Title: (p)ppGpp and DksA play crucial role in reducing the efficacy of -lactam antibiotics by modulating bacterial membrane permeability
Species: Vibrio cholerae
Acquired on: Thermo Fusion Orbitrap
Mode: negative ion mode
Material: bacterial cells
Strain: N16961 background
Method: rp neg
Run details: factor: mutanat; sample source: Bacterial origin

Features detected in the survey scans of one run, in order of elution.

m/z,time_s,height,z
466.0054,77,5.9e3,-
91.0137,79,1.6e4,-
90.9927,79,1.5e4,-
249.0552,79,1.2e4,-
148.9701,79,9.0e3,-
218.0670,79,6.0e3,-
114.0195,79,5.7e3,-
261.8134,79,3.3e3,-
325.0890,81,2.6e4,-
115.0035,81,1.4e4,-
148.0436,81,1.2e4,-
700.0778,81,7.6e3,-
90.9954,81,7.1e3,-
104.9278,81,3.7e3,-
344.8747,83,2.7e4,-
328.0587,83,2.4e4,-
292.8952,83,2.3e4,-
234.0620,83,2.0e4,-
308.0989,83,1.7e4,-
294.8922,83,1.6e4,-
269.9557,83,1.6e4,-
134.8660,83,1.2e4,-
362.8755,83,1.1e4,-
303.9359,83,1.1e4,-
240.9241,83,1.0e4,-
363.0350,83,9.8e3,-
208.9346,83,9.6e3,-
191.8550,83,9.4e3,-
278.8534,83,5.6e3,-
274.8590,83,4.2e3,-
215.0174,85,3.0e4,-
282.8664,85,2.8e4,-
284.8635,85,2.7e4,-
179.9833,85,2.3e4,-
284.9579,85,2.1e4,-
267.9552,85,1.6e4,-
91.0143,85,1.5e4,-
257.9998,85,1.4e4,-
251.9827,85,1.4e4,-
232.0076,85,1.4e4,-
